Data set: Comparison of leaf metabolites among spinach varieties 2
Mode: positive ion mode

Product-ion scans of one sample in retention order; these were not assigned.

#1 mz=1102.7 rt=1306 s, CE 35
339.2:9; 485.4:20; 486.3:20; 647.2:21; 648.4:22; 665.3:100; 666.4:62; 1044.5:15; 1083.6:13; 1084.7:35

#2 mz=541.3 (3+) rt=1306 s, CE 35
456.2:2; 482.1:2; 491.5:13; 498.1:4; 509.9:6; 525.5:6; 529.5:1; 583.0:4; 680.2:4; 736.8:100

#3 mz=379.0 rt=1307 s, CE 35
310.0:31; 311.0:100; 361.2:1

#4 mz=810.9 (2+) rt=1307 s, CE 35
665.9:8; 680.1:61; 723.1:8; 736.6:100; 737.5:11; 788.1:22; 1065.5:7; 1164.6:22; 1165.6:10; 1221.5:9

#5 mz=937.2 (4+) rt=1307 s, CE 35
900.4:49; 903.9:52; 904.8:54; 908.7:57; 921.6:72; 923.8:50; 1197.9:56; 1200.0:72; 1211.4:100; 1216.8:69

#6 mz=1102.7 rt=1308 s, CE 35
485.3:25; 486.3:20; 647.3:23; 648.4:32; 665.3:100; 666.3:97; 892.4:16; 1044.4:33; 1083.9:14; 1084.6:58

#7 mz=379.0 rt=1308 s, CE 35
310.1:40; 311.0:100

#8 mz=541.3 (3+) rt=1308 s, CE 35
407.8:2; 456.3:2; 491.6:12; 498.0:5; 510.1:7; 526.2:2; 583.1:2; 680.3:6; 736.8:100; 737.4:13

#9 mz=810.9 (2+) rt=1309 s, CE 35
680.1:54; 722.6:15; 728.0:9; 736.6:100; 737.5:12; 787.9:12; 788.5:9; 1164.5:17; 1165.5:11; 1221.6:8

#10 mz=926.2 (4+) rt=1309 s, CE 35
890.0:43; 897.2:36; 897.9:47; 1147.5:46; 1185.9:100; 1190.5:43; 1191.3:38; 1196.3:40; 1197.1:97; 1202.3:37

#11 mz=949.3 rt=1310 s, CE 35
309.2:26; 389.0:65; 479.1:48; 486.3:27; 592.4:24; 676.4:24; 722.5:72; 749.4:39; 849.0:100; 917.0:31

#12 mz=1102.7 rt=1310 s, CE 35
485.3:23; 486.3:19; 647.3:39; 648.3:26; 665.3:100; 666.3:67; 892.5:11; 1044.6:20; 1083.6:20; 1084.6:33

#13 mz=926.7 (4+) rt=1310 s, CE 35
890.1:25; 893.8:30; 897.4:32; 898.2:27; 902.2:24; 1154.2:27; 1186.1:72; 1191.0:41; 1196.9:100; 1202.2:25

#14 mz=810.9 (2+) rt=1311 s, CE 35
666.1:12; 679.8:29; 680.5:23; 722.7:10; 736.6:100; 737.5:9; 788.6:12; 793.3:10; 1065.6:8; 1164.6:14

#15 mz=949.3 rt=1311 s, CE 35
308.9:57; 347.2:100; 359.0:37; 479.3:90; 592.4:44; 641.3:56; 722.5:56; 809.8:36; 839.7:33; 930.7:44

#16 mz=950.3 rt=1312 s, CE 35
347.4:30; 389.4:31; 487.7:42; 615.6:26; 750.9:100; 812.7:57; 853.8:34; 861.8:52; 932.4:78; 934.2:66

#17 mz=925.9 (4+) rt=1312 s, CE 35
889.7:50; 897.5:50; 898.3:85; 1137.5:46; 1173.9:39; 1185.5:76; 1186.4:67; 1191.9:38; 1196.7:83; 1197.3:100

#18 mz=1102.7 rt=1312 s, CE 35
485.2:20; 486.3:16; 647.3:22; 648.3:29; 665.3:76; 666.4:100; 892.4:11; 1044.5:19; 1083.7:12; 1084.6:37

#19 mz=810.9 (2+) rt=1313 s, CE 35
666.1:19; 680.1:76; 722.7:20; 736.3:100; 737.0:75; 788.1:27; 793.3:14; 1164.5:28; 1165.5:14; 1221.5:11

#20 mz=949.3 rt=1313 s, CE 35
347.2:52; 389.4:84; 410.6:48; 479.1:100; 551.3:44; 592.6:40; 593.7:43; 722.8:46; 816.5:62; 852.6:34

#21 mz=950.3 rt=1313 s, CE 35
273.2:69; 432.4:78; 479.0:86; 637.5:67; 642.2:71; 644.1:100; 789.5:88; 808.3:68; 817.9:68; 890.5:91

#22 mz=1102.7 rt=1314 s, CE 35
485.3:22; 486.3:20; 647.3:29; 648.3:16; 665.3:100; 666.4:52; 1043.5:15; 1044.5:19; 1083.6:17; 1084.6:33

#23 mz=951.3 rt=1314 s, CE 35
513.1:62; 746.5:45; 764.4:49; 771.7:100; 818.4:68; 858.1:49; 862.2:51; 892.5:70; 914.2:66; 919.9:98

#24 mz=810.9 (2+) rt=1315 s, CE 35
666.2:13; 680.1:57; 722.4:8; 736.6:100; 737.5:8; 788.1:18; 793.2:8; 1065.5:8; 1164.5:20; 1165.6:10

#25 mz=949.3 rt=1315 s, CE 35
346.6:55; 389.2:87; 419.2:70; 479.2:68; 491.7:46; 739.6:73; 740.6:44; 786.9:43; 909.5:100; 931.1:80

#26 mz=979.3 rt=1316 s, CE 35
347.2:24; 389.1:100; 429.2:26; 457.3:15; 479.3:42; 641.0:27; 930.6:23; 935.6:17; 961.2:23; 963.3:24

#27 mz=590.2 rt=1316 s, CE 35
333.0:55; 342.3:66; 379.4:58; 425.4:87; 427.4:61; 432.5:100; 467.0:68; 497.0:82; 536.5:64; 545.2:55

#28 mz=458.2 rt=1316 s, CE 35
146.0:2; 192.1:2; 250.1:1; 264.2:14; 278.1:27; 296.1:100; 426.1:3

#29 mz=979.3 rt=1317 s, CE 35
345.2:10; 346.6:21; 347.3:24; 359.2:21; 389.4:68; 425.1:8; 479.1:100; 641.3:21; 873.1:29; 961.6:9

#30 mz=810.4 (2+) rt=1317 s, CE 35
665.9:7; 680.1:42; 722.7:13; 736.7:100; 787.9:11; 788.5:8; 1065.5:7; 1164.5:16; 1165.6:8; 1221.6:7

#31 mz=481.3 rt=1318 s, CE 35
303.3:15; 371.4:79; 409.3:2; 426.7:2; 427.3:15; 445.2:100; 463.4:32

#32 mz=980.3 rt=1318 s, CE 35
332.1:29; 339.1:50; 389.0:100; 390.1:72; 479.2:31; 480.2:51; 528.3:26; 801.0:45; 818.4:41; 868.7:68

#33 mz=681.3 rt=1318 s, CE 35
240.3:7; 393.5:13; 612.4:8; 624.8:9; 630.0:9; 659.0:51; 663.6:12; 666.8:100; 667.6:29; 672.6:12

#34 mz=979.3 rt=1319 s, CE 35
330.8:23; 339.3:36; 347.2:32; 359.4:17; 389.2:62; 479.3:100; 547.1:14; 733.4:27; 857.9:14; 947.2:12

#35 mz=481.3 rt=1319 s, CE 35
303.2:14; 371.3:84; 409.4:1; 427.3:18; 445.2:100; 463.4:27

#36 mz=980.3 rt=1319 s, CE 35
347.3:44; 372.2:52; 375.1:20; 389.1:45; 390.1:23; 686.5:22; 727.8:22; 799.2:34; 848.4:19; 913.5:100

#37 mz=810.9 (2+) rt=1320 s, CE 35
665.9:10; 680.1:49; 722.6:12; 736.6:100; 737.5:12; 787.9:10; 788.5:9; 1164.6:17; 1165.6:10; 1221.6:9

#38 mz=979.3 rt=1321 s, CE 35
347.0:28; 389.2:100; 479.2:99; 641.0:23; 792.4:22; 803.6:19; 837.4:21; 846.7:54; 935.6:16; 961.3:24

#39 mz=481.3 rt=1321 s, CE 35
303.3:12; 371.2:87; 427.2:15; 445.2:100; 463.3:36

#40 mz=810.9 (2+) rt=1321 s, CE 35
666.1:13; 680.1:51; 722.6:14; 736.6:100; 737.4:8; 787.9:11; 788.6:11; 1065.5:8; 1164.6:19; 1165.7:9

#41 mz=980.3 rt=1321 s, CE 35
339.2:44; 346.3:37; 360.2:34; 479.2:44; 608.4:25; 712.5:68; 776.3:69; 817.4:86; 818.3:28; 822.6:100

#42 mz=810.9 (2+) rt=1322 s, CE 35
666.6:7; 680.1:55; 722.7:12; 736.6:100; 737.5:10; 787.8:12; 788.7:10; 793.2:8; 1164.5:15; 1165.5:10

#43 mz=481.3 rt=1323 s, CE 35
303.3:16; 371.3:76; 409.3:1; 427.3:17; 445.3:100; 462.6:1; 463.2:26

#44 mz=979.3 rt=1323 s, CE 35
347.1:31; 389.4:63; 443.1:28; 639.0:39; 641.0:33; 792.6:39; 817.4:30; 897.2:36; 913.6:92; 957.1:100

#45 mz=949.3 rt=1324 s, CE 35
309.1:46; 389.3:82; 419.3:36; 443.2:38; 652.4:39; 669.9:45; 722.4:50; 749.6:28; 891.5:49; 930.6:100

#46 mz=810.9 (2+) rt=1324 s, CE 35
666.1:21; 680.1:76; 722.6:24; 736.4:100; 737.0:75; 788.1:34; 793.2:13; 1065.5:14; 1164.5:32; 1165.6:14

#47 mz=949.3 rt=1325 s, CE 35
309.2:35; 389.2:100; 479.0:68; 641.2:46; 695.3:35; 739.5:33; 750.6:30; 786.2:27; 926.4:60; 930.6:25

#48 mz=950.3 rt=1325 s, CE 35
317.0:83; 346.4:62; 479.6:52; 507.2:65; 528.0:63; 737.1:71; 740.5:90; 833.4:58; 918.2:56; 932.4:100

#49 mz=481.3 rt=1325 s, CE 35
303.3:15; 319.1:5; 331.4:1; 333.2:1; 371.4:71; 408.2:2; 425.5:2; 427.4:15; 445.2:100; 463.2:40

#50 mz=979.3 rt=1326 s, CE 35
377.2:34; 487.4:79; 675.2:35; 682.6:18; 802.5:49; 824.6:51; 845.5:38; 863.1:92; 961.2:15; 964.7:100

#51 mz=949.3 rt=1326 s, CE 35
309.2:33; 346.4:18; 347.0:42; 389.3:62; 479.2:100; 592.7:23; 625.3:32; 641.2:38; 786.2:35; 904.2:41

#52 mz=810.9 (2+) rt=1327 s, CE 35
666.1:14; 680.1:50; 680.9:7; 722.5:10; 736.6:100; 737.5:9; 788.1:18; 1065.5:7; 1164.6:18; 1165.6:9

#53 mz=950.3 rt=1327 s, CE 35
389.2:29; 479.2:54; 514.5:37; 620.2:31; 641.2:66; 734.3:71; 788.6:76; 850.4:40; 915.2:100; 918.4:36

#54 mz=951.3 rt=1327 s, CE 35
726.3:27; 750.0:30; 771.4:100; 773.3:30; 780.5:27; 789.5:26; 834.9:67; 895.1:24; 913.3:27; 923.4:33

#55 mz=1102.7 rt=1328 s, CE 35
485.3:21; 486.2:18; 647.2:28; 648.3:17; 665.3:100; 666.4:55; 1043.4:14; 1044.5:19; 1083.6:21; 1084.5:34

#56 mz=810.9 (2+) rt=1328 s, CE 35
666.1:22; 680.1:79; 680.9:15; 722.7:21; 736.4:100; 737.0:81; 788.2:32; 1164.5:34; 1165.6:14; 1221.6:15

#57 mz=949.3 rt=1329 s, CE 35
479.2:77; 486.6:71; 594.3:46; 722.5:60; 739.6:53; 852.2:53; 904.1:46; 916.4:53; 922.1:74; 930.7:100

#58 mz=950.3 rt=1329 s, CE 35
309.3:43; 480.3:60; 559.7:49; 733.5:47; 734.4:44; 829.7:45; 831.5:94; 872.8:100; 890.1:55; 910.8:79

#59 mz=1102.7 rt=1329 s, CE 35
485.3:21; 486.3:23; 607.3:14; 647.3:32; 648.4:25; 665.3:100; 666.3:79; 1044.5:21; 1083.6:21; 1084.6:42

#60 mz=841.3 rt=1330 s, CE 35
522.3:23; 626.3:22; 643.1:49; 647.3:51; 652.3:23; 679.2:100; 684.2:83; 791.4:10; 805.3:12; 809.3:60

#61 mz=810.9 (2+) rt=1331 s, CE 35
666.1:13; 680.0:46; 723.0:7; 736.6:100; 737.5:9; 788.1:15; 793.2:7; 1164.6:16; 1165.6:7; 1221.5:7

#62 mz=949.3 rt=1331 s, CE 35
558.3:40; 592.5:90; 593.6:48; 699.4:100; 722.3:71; 723.4:49; 750.6:40; 887.6:67; 925.8:96; 930.7:55

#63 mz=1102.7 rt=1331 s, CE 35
485.4:24; 647.3:32; 648.4:19; 665.3:100; 666.4:51; 892.4:14; 1043.4:15; 1044.4:15; 1083.6:20; 1084.7:30

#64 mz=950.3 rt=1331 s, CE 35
479.1:100; 569.1:27; 594.4:33; 724.8:28; 740.9:64; 765.5:48; 777.5:25; 832.6:38; 835.0:52; 920.7:27

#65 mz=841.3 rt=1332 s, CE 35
522.2:27; 626.4:26; 643.1:58; 647.3:62; 652.3:32; 679.3:100; 684.3:95; 791.1:13; 809.2:77; 823.2:15

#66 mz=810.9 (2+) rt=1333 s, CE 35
666.0:19; 679.9:54; 680.5:38; 722.7:20; 736.4:100; 737.0:90; 788.1:26; 793.6:18; 1164.5:26; 1165.5:17

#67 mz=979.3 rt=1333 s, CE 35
549.6:34; 686.2:44; 715.2:45; 798.2:40; 802.4:100; 816.2:58; 897.1:73; 913.5:59; 917.1:86; 935.3:76

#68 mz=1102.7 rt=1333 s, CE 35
485.3:25; 486.3:16; 647.3:28; 648.3:15; 665.3:100; 666.4:75; 892.5:10; 1044.7:16; 1083.6:18; 1084.7:46

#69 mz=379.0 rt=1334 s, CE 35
310.0:30; 311.0:100

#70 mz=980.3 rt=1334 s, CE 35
389.2:38; 750.4:88; 817.7:67; 847.0:42; 848.3:45; 859.0:83; 859.8:60; 862.6:65; 897.4:70; 900.4:100

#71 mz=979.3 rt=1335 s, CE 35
321.1:25; 352.1:34; 389.3:29; 479.1:100; 551.2:24; 641.2:24; 660.5:36; 807.5:36; 846.5:26; 960.4:31

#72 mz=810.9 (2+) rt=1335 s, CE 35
666.1:21; 679.9:47; 680.5:46; 722.6:29; 736.3:100; 737.0:90; 788.2:34; 1164.5:30; 1165.5:15; 1221.6:14

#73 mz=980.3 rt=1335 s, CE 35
332.1:31; 339.0:100; 347.1:96; 389.2:69; 479.2:83; 640.9:44; 829.2:22; 846.8:19; 905.5:47; 961.4:21

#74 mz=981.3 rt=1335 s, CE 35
348.1:25; 390.1:14; 481.3:15; 503.4:22; 729.9:11; 809.3:15; 848.3:13; 878.4:12; 879.4:100; 930.4:14

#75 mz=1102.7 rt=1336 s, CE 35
485.4:20; 486.3:19; 647.3:25; 648.3:17; 665.3:100; 666.4:51; 1043.5:14; 1044.5:12; 1083.6:19; 1084.7:27

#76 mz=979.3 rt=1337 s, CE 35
321.2:37; 339.1:77; 347.2:57; 389.1:96; 479.1:100; 509.1:33; 641.2:56; 685.4:38; 775.7:53; 947.5:39

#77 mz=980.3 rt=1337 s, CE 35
332.2:14; 339.1:100; 346.5:11; 347.3:91; 359.2:12; 389.1:45; 471.1:11; 479.2:63; 641.0:19; 846.8:29

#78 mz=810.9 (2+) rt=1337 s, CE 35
666.2:13; 680.1:52; 680.9:8; 722.7:11; 736.6:100; 737.4:9; 788.6:12; 1164.5:15; 1165.5:8; 1221.5:7

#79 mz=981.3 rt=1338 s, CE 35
359.2:22; 518.5:100; 551.1:52; 577.3:57; 685.7:32; 779.8:39; 784.2:90; 819.5:59; 937.4:25; 961.7:64

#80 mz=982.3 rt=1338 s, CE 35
503.5:51; 647.1:35; 733.5:36; 820.4:79; 910.6:56; 912.1:62; 946.5:100; 955.1:76; 956.2:77; 964.5:92

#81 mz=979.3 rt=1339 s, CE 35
339.1:29; 341.8:12; 347.1:19; 389.2:83; 479.2:100; 655.4:25; 685.1:14; 930.9:17; 942.6:13; 943.3:24

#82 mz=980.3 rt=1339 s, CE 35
332.1:12; 339.2:81; 347.1:100; 389.1:58; 479.1:59; 501.1:14; 509.2:10; 633.1:9; 641.1:22; 846.6:18

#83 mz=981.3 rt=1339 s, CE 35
339.2:71; 431.1:55; 479.2:45; 717.6:53; 784.5:54; 819.4:100; 828.2:58; 928.7:50; 952.7:99; 963.3:98

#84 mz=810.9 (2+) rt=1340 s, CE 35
666.1:26; 680.1:96; 722.7:28; 736.4:100; 737.0:95; 788.1:34; 1065.5:13; 1164.5:34; 1165.6:16; 1221.7:13

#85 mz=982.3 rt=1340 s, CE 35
391.2:14; 579.6:21; 615.3:21; 757.2:12; 764.1:11; 819.5:11; 820.8:17; 835.1:13; 944.2:23; 956.7:100

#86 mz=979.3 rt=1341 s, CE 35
339.2:27; 346.4:19; 359.6:17; 389.0:31; 431.1:23; 479.2:100; 623.5:17; 640.7:42; 821.0:21; 846.3:28

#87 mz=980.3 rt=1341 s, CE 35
321.2:11; 339.2:90; 347.1:100; 359.2:13; 389.2:46; 479.2:65; 501.0:11; 641.0:12; 816.7:8; 846.9:30

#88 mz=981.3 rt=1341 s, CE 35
340.1:27; 391.4:22; 415.4:27; 479.2:38; 805.3:38; 828.8:45; 830.5:21; 866.6:23; 906.2:20; 963.0:100

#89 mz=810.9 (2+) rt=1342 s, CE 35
666.1:10; 680.1:42; 722.7:10; 736.7:100; 787.8:12; 788.6:10; 1065.5:7; 1164.5:13; 1165.6:10; 1221.6:8

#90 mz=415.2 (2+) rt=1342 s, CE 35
406.3:100

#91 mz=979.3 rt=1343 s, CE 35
339.2:68; 347.1:23; 431.2:42; 479.1:100; 509.3:36; 686.1:23; 817.4:34; 840.3:25; 941.1:69; 959.4:29

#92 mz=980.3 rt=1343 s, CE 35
524.2:21; 735.4:24; 789.4:20; 804.2:50; 833.3:23; 849.1:22; 917.6:57; 935.2:100; 955.5:18; 959.1:97

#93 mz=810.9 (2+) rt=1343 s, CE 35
666.2:12; 679.9:31; 680.6:26; 722.7:13; 736.6:100; 737.4:12; 793.6:9; 1065.5:9; 1164.5:19; 1165.5:9

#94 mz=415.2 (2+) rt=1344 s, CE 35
406.2:100; 592.4:1

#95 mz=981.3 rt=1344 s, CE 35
306.0:25; 329.3:24; 435.3:34; 501.3:27; 559.3:30; 641.4:100; 735.5:27; 802.5:66; 833.5:38; 964.9:23

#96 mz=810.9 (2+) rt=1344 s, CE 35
666.0:11; 680.1:54; 722.7:11; 736.7:100; 788.1:17; 793.2:7; 1065.6:8; 1164.6:15; 1165.6:8; 1221.6:5

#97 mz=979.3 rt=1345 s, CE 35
339.2:100; 359.3:20; 389.2:58; 479.1:82; 601.1:18; 683.3:35; 839.8:18; 846.4:32; 848.7:83; 960.9:19

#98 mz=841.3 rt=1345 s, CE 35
522.1:6; 626.2:18; 629.3:5; 647.3:44; 652.2:27; 670.1:9; 679.2:33; 684.2:34; 791.3:10; 809.2:100

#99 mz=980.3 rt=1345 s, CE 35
325.1:21; 390.4:28; 480.6:19; 509.6:28; 825.1:24; 848.3:29; 864.6:20; 877.7:100; 919.8:19; 924.0:33

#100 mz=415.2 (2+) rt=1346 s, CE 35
406.3:100; 592.4:1

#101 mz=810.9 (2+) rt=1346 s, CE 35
666.1:17; 680.1:75; 722.4:12; 736.3:100; 737.0:77; 788.2:29; 793.2:14; 1065.5:16; 1164.6:24; 1221.6:12

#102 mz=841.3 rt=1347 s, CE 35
522.2:7; 626.2:23; 629.2:7; 647.2:52; 652.2:31; 670.2:10; 679.2:32; 684.2:34; 791.2:10; 809.2:100

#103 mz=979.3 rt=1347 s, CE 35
479.3:18; 537.4:13; 649.3:18; 778.1:10; 828.7:15; 844.4:10; 848.0:8; 918.1:5; 928.2:16; 956.9:100

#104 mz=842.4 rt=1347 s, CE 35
626.3:26; 647.2:58; 648.2:33; 652.2:31; 679.2:36; 680.2:18; 684.2:35; 685.3:22; 809.2:100; 810.3:74

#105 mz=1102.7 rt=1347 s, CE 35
485.3:21; 486.3:24; 647.3:29; 648.3:22; 665.3:100; 666.3:74; 892.4:9; 1044.5:18; 1083.7:17; 1084.7:36

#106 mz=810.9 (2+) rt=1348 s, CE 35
666.1:15; 680.1:94; 722.7:18; 736.4:100; 737.1:78; 788.1:32; 793.4:13; 1065.5:11; 1164.5:27; 1165.6:17

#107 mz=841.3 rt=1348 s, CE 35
522.3:6; 603.3:6; 626.3:19; 647.3:49; 652.2:30; 670.1:9; 679.2:32; 684.2:32; 791.2:12; 809.2:100

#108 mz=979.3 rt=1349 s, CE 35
522.2:7; 627.8:8; 653.1:7; 701.1:14; 820.0:17; 846.4:41; 923.7:6; 933.8:53; 939.8:100; 960.2:9

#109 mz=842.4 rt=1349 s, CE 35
626.2:21; 647.2:46; 648.3:16; 652.2:29; 653.3:10; 679.2:36; 684.2:35; 685.3:12; 809.2:100; 810.3:34

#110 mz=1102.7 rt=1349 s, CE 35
485.3:23; 486.3:14; 647.3:31; 648.3:18; 665.3:100; 666.3:65; 1043.5:15; 1044.6:13; 1083.6:16; 1084.6:31

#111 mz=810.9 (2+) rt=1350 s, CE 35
666.1:20; 680.1:100; 722.6:25; 736.3:88; 737.0:88; 788.2:30; 793.2:17; 1065.5:13; 1164.5:32; 1165.6:18

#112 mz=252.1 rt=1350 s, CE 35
206.1:91; 207.2:1; 234.0:100

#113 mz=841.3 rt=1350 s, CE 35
626.3:21; 629.2:7; 643.1:7; 647.2:48; 652.2:31; 670.1:10; 679.2:35; 684.3:32; 791.3:11; 809.2:100

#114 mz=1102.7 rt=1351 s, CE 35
485.4:23; 486.3:16; 607.3:12; 647.3:27; 648.4:19; 665.3:100; 666.3:55; 1043.5:14; 1083.6:18; 1084.6:32

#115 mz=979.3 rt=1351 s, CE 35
347.1:29; 491.3:22; 651.3:31; 685.2:57; 685.8:21; 846.5:100; 885.4:64; 892.2:32; 940.0:60; 946.5:22

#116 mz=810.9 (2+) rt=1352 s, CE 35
666.1:18; 679.9:47; 680.5:37; 722.7:20; 736.4:100; 737.0:75; 788.1:26; 793.2:13; 1164.5:22; 1165.5:12

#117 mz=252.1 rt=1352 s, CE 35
206.1:93; 234.0:100

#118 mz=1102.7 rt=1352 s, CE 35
485.3:21; 486.3:21; 647.2:29; 648.3:36; 665.3:94; 666.4:100; 892.5:13; 1044.6:18; 1083.8:15; 1084.7:41
